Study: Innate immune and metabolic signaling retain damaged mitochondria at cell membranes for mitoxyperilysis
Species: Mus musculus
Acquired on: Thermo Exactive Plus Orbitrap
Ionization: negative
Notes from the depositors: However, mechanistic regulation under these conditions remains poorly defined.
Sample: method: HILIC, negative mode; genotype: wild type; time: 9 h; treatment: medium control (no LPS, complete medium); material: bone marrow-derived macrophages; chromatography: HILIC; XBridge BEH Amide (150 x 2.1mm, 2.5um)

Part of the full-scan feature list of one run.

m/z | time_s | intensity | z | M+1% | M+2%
793.603 | 640 | 4.5e4 | - | - | -
135.031 | 640 | 4.4e4 | - | - | -
869.560 | 643 | 3.6e5 | 1 | 54 | -
157.123 | 643 | 2.7e5 | - | - | -
765.572 | 643 | 2.6e5 | - | - | -
586.365 | 643 | 1.0e5 | - | - | -
782.502 | 643 | 9.8e4 | - | - | -
129.092 | 643 | 9.8e4 | - | - | -
897.555 | 643 | 8.4e4 | 1 | 57 | -
751.557 | 643 | 8.2e4 | - | - | -
463.265 | 643 | 5.8e4 | - | - | -
240.028 | 643 | 5.2e4 | - | - | -
136.863 | 645 | 1.1e6 | - | - | -
307.098 | 645 | 9.0e5 | - | - | -
61.018 | 645 | 8.2e5 | - | - | -
158.082 | 645 | 6.4e5 | - | - | -
812.548 | 645 | 4.4e5 | 1 | 54 | 16
687.545 | 645 | 4.1e5 | 1 | 46 | -
450.299 | 645 | 4.0e5 | 1 | 22 | -
881.523 | 645 | 3.5e5 | 1 | 62 | -
220.065 | 645 | 2.4e5 | - | - | -
735.523 | 645 | 1.6e5 | - | - | -
185.112 | 645 | 1.4e5 | - | - | -
843.545 | 645 | 1.2e5 | 1 | 62 | -
795.499 | 645 | 9.3e4 | - | - | -
845.561 | 645 | 9.1e4 | 1 | 51 | -
155.002 | 645 | 7.1e4 | - | - | -
899.570 | 645 | 6.6e4 | - | - | -
403.262 | 645 | 5.1e4 | - | - | -
188.093 | 648 | 5.2e5 | 1 | 7 | -
873.555 | 648 | 3.5e5 | 1 | 48 | -
871.539 | 648 | 3.5e5 | 1 | 58 | -
524.278 | 648 | 2.2e5 | - | - | -
723.524 | 648 | 2.1e5 | 1 | 41 | -
584.349 | 648 | 1.3e5 | - | - | -
855.508 | 648 | 1.1e5 | 1 | 61 | -
526.293 | 648 | 9.7e4 | - | - | -
115.076 | 648 | 8.6e4 | - | - | -
572.349 | 648 | 7.3e4 | - | - | -
401.247 | 648 | 5.0e4 | - | - | -
582.378 | 650 | 8.5e5 | 1 | 27 | -
176.039 | 650 | 8.3e5 | 1 | 6 | 5
758.502 | 650 | 4.4e5 | 1 | 41 | -
847.575 | 650 | 3.2e5 | 1 | 45 | -
709.508 | 650 | 3.1e5 | - | - | -
500.278 | 650 | 2.8e5 | - | - | -
784.517 | 650 | 1.9e5 | 1 | 48 | -
98.061 | 650 | 1.0e5 | - | - | -
564.250 | 650 | 7.3e4 | - | - | -
502.294 | 650 | 7.3e4 | - | - | -
772.517 | 650 | 6.9e4 | - | - | -
462.257 | 650 | 5.1e4 | - | - | -
234.158 | 650 | 4.2e4 | - | - | -
774.533 | 653 | 2.6e5 | 1 | 48 | 14
508.340 | 653 | 2.3e5 | 1 | 25 | -
275.104 | 653 | 1.6e5 | - | - | -
91.632 | 653 | 1.2e5 | - | - | -
158.939 | 653 | 1.2e5 | - | - | -
291.102 | 653 | 1.0e5 | - | - | -
819.542 | 653 | 8.7e4 | 1 | 63 | -
143.071 | 653 | 7.1e4 | - | - | -
303.233 | 653 | 6.3e4 | - | - | -
845.524 | 653 | 5.7e4 | - | - | -
119.017 | 653 | 5.1e4 | - | - | -
127.077 | 653 | 5.0e4 | - | - | -
353.049 | 655 | 5.7e5 | - | - | -
580.363 | 655 | 4.5e5 | 1 | 30 | -
544.317 | 655 | 3.8e5 | - | - | -
847.540 | 655 | 2.9e5 | 1 | 59 | -
341.197 | 655 | 2.9e5 | - | - | -
571.290 | 655 | 2.5e5 | 1 | 24 | -
875.570 | 655 | 2.4e5 | 1 | 50 | -
422.268 | 655 | 1.7e5 | - | - | -
398.266 | 655 | 1.6e5 | - | - | -
333.111 | 655 | 1.6e5 | - | - | -
375.231 | 655 | 1.3e5 | - | - | -
434.268 | 655 | 1.2e5 | - | - | -
171.139 | 655 | 1.1e5 | - | - | -
171.103 | 655 | 1.1e5 | - | - | -
289.087 | 655 | 9.4e4 | - | - | -
167.837 | 655 | 9.3e4 | - | - | -
284.268 | 655 | 8.6e4 | - | - | -
831.506 | 655 | 8.5e4 | - | - | -
160.041 | 655 | 8.4e4 | - | - | -
211.061 | 655 | 8.4e4 | - | - | -
199.170 | 655 | 6.9e4 | - | - | -
231.078 | 655 | 6.2e4 | - | - | -
815.568 | 655 | 5.6e4 | - | - | -
344.183 | 655 | 5.2e4 | - | - | -
679.510 | 655 | 4.6e4 | - | - | -
783.505 | 655 | 4.4e4 | - | - | -
199.134 | 655 | 4.3e4 | - | - | -
732.484 | 658 | 7.2e5 | 1 | 46 | -
309.092 | 658 | 5.2e5 | 1 | 19 | -
134.061 | 658 | 5.1e5 | - | - | -
229.135 | 658 | 3.7e5 | - | - | -
849.555 | 658 | 3.1e5 | 1 | 64 | -
821.558 | 658 | 2.9e5 | 1 | 56 | -
544.353 | 658 | 2.4e5 | - | - | -
506.325 | 658 | 1.9e5 | - | - | -
281.248 | 658 | 1.6e5 | 1 | 20 | -
404.186 | 658 | 1.6e5 | - | - | -
746.500 | 658 | 1.5e5 | 1 | 41 | -
554.303 | 658 | 1.3e5 | - | - | -
181.000 | 658 | 1.3e5 | - | - | -
259.130 | 658 | 1.2e5 | - | - | -
706.469 | 658 | 1.2e5 | - | - | -
492.346 | 658 | 1.1e5 | - | - | -
476.278 | 658 | 1.1e5 | - | - | -
171.066 | 658 | 7.7e4 | - | - | -
218.082 | 658 | 6.0e4 | - | - | -
214.028 | 658 | 5.5e4 | - | - | -
804.543 | 658 | 5.1e4 | - | - | -
205.160 | 658 | 5.0e4 | - | - | -
185.155 | 658 | 4.9e4 | - | - | -
171.832 | 658 | 4.5e4 | - | - | -
329.153 | 658 | 4.4e4 | - | - | -
542.338 | 660 | 7.4e5 | 1 | 29 | 34
360.160 | 660 | 4.1e5 | 1 | 13 | -
396.137 | 660 | 2.6e5 | - | - | -
166.835 | 660 | 2.2e5 | - | - | -
821.522 | 660 | 1.7e5 | 1 | 51 | -
805.491 | 660 | 1.6e5 | - | - | -
734.502 | 660 | 1.6e5 | 1 | 51 | -
849.591 | 660 | 8.8e4 | 1 | 51 | -
194.046 | 660 | 8.6e4 | - | - | -
398.134 | 660 | 7.0e4 | - | - | -
273.124 | 660 | 6.6e4 | - | - | -
177.023 | 660 | 6.3e4 | - | - | -
345.068 | 660 | 5.8e4 | - | - | -
802.564 | 660 | 4.4e4 | - | - | -
807.506 | 663 | 9.4e5 | 1 | 47 | 22
243.135 | 663 | 8.3e5 | 1 | 10 | -
192.050 | 663 | 3.0e5 | - | - | -
438.171 | 663 | 2.9e5 | 1 | 18 | -
408.252 | 663 | 1.9e5 | - | - | -
474.147 | 663 | 9.2e4 | - | - | -
814.564 | 663 | 9.1e4 | - | - | -
277.119 | 663 | 6.4e4 | - | - | -
279.112 | 663 | 6.0e4 | - | - | -
428.160 | 663 | 4.7e4 | - | - | -
301.052 | 663 | 4.5e4 | - | - | -
275.036 | 663 | 4.4e4 | - | - | -
528.286 | 665 | 7.6e5 | 1 | 27 | -
516.286 | 665 | 2.4e5 | - | - | -
394.144 | 665 | 1.7e5 | - | - | -
430.121 | 665 | 1.5e5 | - | - | -
552.330 | 665 | 1.1e5 | - | - | -
135.045 | 665 | 1.0e5 | - | - | -
163.040 | 665 | 9.9e4 | - | - | -
538.267 | 665 | 8.6e4 | - | - | -
222.077 | 665 | 8.1e4 | - | - | -
187.061 | 665 | 7.4e4 | - | - | -
389.094 | 665 | 6.6e4 | - | - | -
112.015 | 665 | 6.6e4 | - | - | -
277.007 | 665 | 5.1e4 | - | - | -
432.118 | 665 | 4.2e4 | - | - | -
516.322 | 667 | 1.3e6 | 1 | 25 | 28
449.174 | 667 | 1.3e6 | 1 | 23 | 31
188.093 | 667 | 1.2e6 | 1 | 5 | -
353.049 | 667 | 6.1e5 | 1 | 17 | -
466.294 | 667 | 3.4e5 | - | - | -
466.330 | 667 | 2.4e5 | - | - | -
473.218 | 667 | 1.9e5 | - | - | -
465.169 | 667 | 1.8e5 | - | - | -
353.118 | 667 | 1.7e5 | - | - | -
194.906 | 667 | 1.3e5 | - | - | -
110.976 | 667 | 1.3e5 | - | - | -
514.307 | 667 | 9.5e4 | - | - | -
419.257 | 667 | 8.7e4 | - | - | -
210.044 | 667 | 6.1e4 | - | - | -
481.164 | 667 | 5.7e4 | - | - | -
136.893 | 667 | 4.1e4 | - | - | -
220.065 | 670 | 4.7e5 | 1 | 8 | -
465.181 | 670 | 1.9e5 | - | - | -
501.158 | 670 | 1.3e5 | - | - | -
431.197 | 670 | 7.1e4 | - | - | -
277.018 | 670 | 4.9e4 | - | - | -
502.270 | 672 | 1.1e6 | 1 | 26 | 30
371.105 | 672 | 1.6e5 | - | - | -
526.315 | 672 | 1.3e5 | - | - | -
251.079 | 672 | 5.3e4 | - | - | -
450.263 | 675 | 2.1e5 | 1 | 29 | -
582.378 | 675 | 2.1e5 | - | - | -
500.278 | 675 | 1.2e5 | - | - | -
647.323 | 675 | 9.2e4 | - | - | -
314.103 | 675 | 8.6e4 | - | - | -
293.055 | 675 | 7.5e4 | - | - | -
350.080 | 675 | 7.2e4 | - | - | -
278.975 | 675 | 7.1e4 | - | - | -
184.098 | 675 | 6.9e4 | - | - | -
508.340 | 675 | 6.5e4 | - | - | -
222.991 | 675 | 5.1e4 | - | - | -
185.118 | 675 | 4.9e4 | - | - | -
230.138 | 675 | 4.8e4 | - | - | -
556.318 | 677 | 1.0e6 | 1 | 29 | 28
448.307 | 677 | 7.4e5 | 1 | 29 | 21
623.322 | 677 | 5.2e5 | 1 | 31 | -
790.555 | 677 | 4.9e5 | 1 | 20 | -
643.290 | 677 | 3.6e5 | 1 | 37 | -
281.089 | 677 | 3.0e5 | 1 | 12 | -
645.306 | 677 | 2.1e5 | - | - | -
438.299 | 677 | 2.1e5 | - | - | -
257.043 | 677 | 1.1e5 | - | - | -
484.283 | 677 | 9.8e4 | 1 | 30 | -
487.142 | 677 | 8.3e4 | - | - | -
277.096 | 677 | 5.1e4 | - | - | -
213.017 | 677 | 4.1e4 | - | - | -
241.119 | 680 | 6.9e5 | 1 | 12 | -
148.044 | 680 | 4.1e5 | - | - | -
542.338 | 680 | 2.5e5 | - | - | -
607.289 | 680 | 1.1e5 | - | - | -
609.307 | 680 | 8.9e4 | - | - | -
153.869 | 680 | 8.7e4 | - | - | -
208.062 | 680 | 7.0e4 | - | - | -
238.076 | 682 | 7.9e5 | 1 | 7 | -
554.347 | 682 | 5.1e5 | - | - | -
142.051 | 682 | 2.9e5 | - | - | -
424.247 | 682 | 1.1e5 | - | - | -
200.039 | 682 | 1.0e5 | - | - | -
226.031 | 682 | 5.5e4 | - | - | -
392.183 | 685 | 5.8e5 | 1 | 16 | -
334.252 | 685 | 1.6e5 | - | - | -
424.155 | 685 | 1.2e5 | - | - | -
428.159 | 685 | 1.1e5 | - | - | -
617.275 | 685 | 7.8e4 | - | - | -
408.252 | 685 | 7.3e4 | - | - | -
595.289 | 687 | 4.5e5 | 1 | 33 | -
516.322 | 687 | 4.2e5 | - | - | -
433.107 | 687 | 1.6e5 | - | - | -
250.981 | 687 | 8.9e4 | - | - | -
593.273 | 687 | 6.8e4 | - | - | -
435.104 | 687 | 5.6e4 | - | - | -
275.981 | 687 | 5.2e4 | - | - | -
466.294 | 690 | 1.3e5 | - | - | -
312.908 | 690 | 1.0e5 | - | - | -
568.269 | 690 | 6.9e4 | - | - | -
583.289 | 690 | 5.2e4 | - | - | -
502.270 | 692 | 5.1e5 | 1 | 21 | 30
625.338 | 692 | 2.1e5 | 1 | 27 | -
325.129 | 692 | 1.5e5 | - | - | -
197.958 | 692 | 8.8e4 | - | - | -
252.941 | 692 | 7.2e4 | - | - | -
572.293 | 692 | 7.0e4 | - | - | -
378.150 | 692 | 6.0e4 | - | - | -
314.905 | 692 | 4.8e4 | - | - | -
348.157 | 692 | 4.6e4 | - | - | -
276.978 | 695 | 1.9e5 | - | - | -
330.919 | 695 | 1.4e5 | 1 | 24 | 44
317.066 | 695 | 8.9e4 | - | - | -
258.921 | 695 | 8.7e4 | - | - | -
569.274 | 697 | 3.3e5 | 1 | 29 | -
208.935 | 697 | 2.9e5 | - | - | -
265.058 | 697 | 2.8e5 | - | - | -
198.954 | 697 | 2.7e5 | - | - | -
611.322 | 697 | 1.4e5 | 1 | 34 | -
488.145 | 697 | 9.4e4 | - | - | -
238.049 | 697 | 6.0e4 | - | - | -
276.932 | 697 | 5.8e4 | - | - | -
336.268 | 697 | 5.0e4 | - | - | -
613.338 | 697 | 4.6e4 | - | - | -
319.063 | 697 | 4.3e4 | - | - | -
415.150 | 699 | 9.5e5 | 1 | 16 | 32
262.113 | 699 | 2.6e5 | - | - | -
618.392 | 699 | 1.4e5 | - | - | -
174.023 | 699 | 1.1e5 | - | - | -
176.002 | 699 | 1.0e5 | - | - | -
300.968 | 699 | 4.7e4 | - | - | -
261.091 | 702 | 1.6e5 | - | - | -
91.633 | 702 | 1.0e5 | - | - | -
62.094 | 702 | 5.9e4 | - | - | -
232.925 | 702 | 5.5e4 | - | - | -
192.034 | 704 | 4.5e5 | - | - | -
176.039 | 704 | 3.7e5 | - | - | -
449.173 | 704 | 3.0e5 | 1 | 37 | -
311.140 | 704 | 2.8e5 | 1 | 20 | -
200.056 | 704 | 2.1e5 | - | - | -
143.108 | 704 | 1.3e5 | - | - | -
314.172 | 704 | 8.1e4 | - | - | -
286.912 | 704 | 6.5e4 | - | - | -
447.192 | 704 | 6.3e4 | - | - | -
313.133 | 704 | 6.0e4 | - | - | -
494.252 | 704 | 6.0e4 | - | - | -
330.167 | 704 | 4.9e4 | - | - | -
155.866 | 704 | 4.8e4 | - | - | -
288.909 | 704 | 4.1e4 | - | - | -
585.341 | 707 | 1.1e6 | 1 | 27 | 5
136.028 | 707 | 9.7e5 | - | - | -
585.305 | 707 | 3.3e5 | 1 | 37 | -
590.360 | 707 | 2.4e5 | - | - | -
454.111 | 707 | 1.8e5 | - | - | -
92.025 | 707 | 1.8e5 | - | - | -
383.013 | 707 | 1.5e5 | - | - | -
137.036 | 707 | 1.4e5 | - | - | -
210.932 | 707 | 1.2e5 | - | - | -
306.058 | 707 | 1.1e5 | - | - | -
137.038 | 707 | 7.3e4 | - | - | -
140.035 | 707 | 6.7e4 | - | - | -
172.958 | 707 | 6.3e4 | - | - | -
98.025 | 707 | 5.8e4 | - | - | -
134.990 | 707 | 5.5e4 | - | - | -
153.031 | 707 | 5.1e4 | - | - | -
114.056 | 707 | 4.7e4 | - | - | -
79.367 | 707 | 4.6e4 | - | - | -
223.798 | 707 | 4.4e4 | - | - | -
385.010 | 709 | 4.9e4 | - | - | -
91.632 | 709 | 4.9e4 | - | - | -
583.326 | 711 | 9.6e5 | 1 | 28 | -
180.034 | 711 | 1.9e5 | - | - | -
282.033 | 711 | 7.1e4 | - | - | -
135.049 | 711 | 5.6e4 | - | - | -
130.033 | 711 | 4.2e4 | - | - | -
424.155 | 714 | 4.1e5 | 1 | 21 | -
259.039 | 714 | 2.0e5 | - | - | -
390.170 | 714 | 9.8e4 | - | - | -
282.184 | 714 | 9.5e4 | - | - | -
463.219 | 714 | 8.1e4 | - | - | -
225.052 | 714 | 5.2e4 | - | - | -
152.884 | 714 | 5.0e4 | - | - | -
160.007 | 714 | 4.5e4 | - | - | -
175.061 | 714 | 4.4e4 | - | - | -
144.067 | 716 | 6.4e5 | 1 | 7 | -
460.131 | 716 | 1.2e5 | - | - | -
486.257 | 716 | 5.0e4 | - | - | -
150.887 | 716 | 4.3e4 | - | - | -
557.310 | 719 | 5.8e5 | 1 | 25 | -
512.336 | 719 | 9.6e4 | - | - | -
350.151 | 719 | 5.3e4 | - | - | -
697.360 | 719 | 4.8e4 | - | - | -
111.020 | 721 | 9.5e5 | - | - | -
252.088 | 721 | 3.9e5 | 1 | 14 | -
200.056 | 721 | 3.2e5 | - | - | -
280.036 | 721 | 2.7e5 | - | - | -
341.080 | 721 | 2.6e5 | 1 | 12 | -
433.107 | 721 | 1.3e5 | - | - | -
110.025 | 721 | 1.0e5 | - | - | -
152.035 | 721 | 8.6e4 | - | - | -
321.095 | 721 | 8.2e4 | - | - | -
244.059 | 721 | 7.8e4 | - | - | -
340.084 | 721 | 7.7e4 | - | - | -
435.103 | 721 | 5.5e4 | - | - | -
339.050 | 721 | 5.4e4 | - | - | -
128.999 | 721 | 4.7e4 | - | - | -
172.062 | 723 | 2.7e5 | - | - | -
307.098 | 723 | 2.4e5 | - | - | -
241.085 | 723 | 4.4e4 | - | - | -
401.135 | 726 | 3.5e5 | - | - | -
194.046 | 726 | 1.4e5 | - | - | -
257.078 | 726 | 9.1e4 | - | - | -
235.045 | 726 | 8.4e4 | - | - | -
342.200 | 726 | 7.8e4 | - | - | -
108.902 | 726 | 4.4e4 | - | - | -
415.150 | 728 | 7.0e5 | 1 | 15 | 33
277.156 | 728 | 3.8e5 | 1 | 17 | -
403.132 | 728 | 1.1e5 | - | - | -
251.005 | 728 | 8.4e4 | - | - | -
240.046 | 728 | 5.8e4 | - | - | -
217.108 | 728 | 4.2e4 | - | - | -
261.091 | 731 | 3.5e5 | - | - | -
333.059 | 731 | 2.1e5 | - | - | -
514.284 | 731 | 1.4e5 | - | - | -
217.035 | 731 | 1.1e5 | - | - | -
147.030 | 731 | 8.6e4 | - | - | -
192.998 | 731 | 8.2e4 | - | - | -
341.037 | 731 | 5.4e4 | - | - | -
199.038 | 731 | 5.2e4 | - | - | -
859.539 | 731 | 4.7e4 | - | - | -
328.982 | 731 | 4.5e4 | - | - | -
298.990 | 733 | 1.1e6 | 1 | 6 | 8
326.111 | 733 | 8.6e5 | 1 | 14 | -
303.063 | 733 | 6.8e5 | - | - | -
266.089 | 733 | 5.6e5 | 1 | 14 | -
364.107 | 733 | 4.6e5 | 1 | 16 | -
204.070 | 733 | 3.8e5 | - | - | -
449.174 | 733 | 3.5e5 | 1 | 26 | 35
166.984 | 733 | 2.4e5 | - | - | -
305.060 | 733 | 2.2e5 | 1 | 35 | -
263.059 | 733 | 1.7e5 | - | - | -
324.086 | 733 | 1.6e5 | - | - | -
147.066 | 733 | 1.4e5 | - | - | -
363.111 | 733 | 1.4e5 | - | - | -
304.946 | 733 | 1.4e5 | - | - | -
234.080 | 733 | 1.1e5 | - | - | -
222.968 | 733 | 1.1e5 | - | - | -
259.130 | 733 | 8.4e4 | - | - | -
115.021 | 733 | 7.5e4 | - | - | -
185.022 | 733 | 6.5e4 | - | - | -
245.078 | 733 | 5.9e4 | - | - | -
694.003 | 733 | 5.6e4 | - | - | -
426.018 | 733 | 5.6e4 | - | - | -
292.071 | 733 | 5.1e4 | - | - | -
470.099 | 733 | 5.0e4 | - | - | -
89.015 | 733 | 4.9e4 | - | - | -
398.077 | 733 | 4.5e4 | - | - | -
364.913 | 733 | 4.5e4 | - | - | -
186.046 | 735 | 1.2e6 | - | - | -
281.054 | 735 | 1.1e6 | 1 | 11 | 37
293.033 | 735 | 9.5e5 | 1 | 7 | 3
112.052 | 735 | 6.7e5 | - | - | -
222.012 | 735 | 1.6e5 | - | - | -
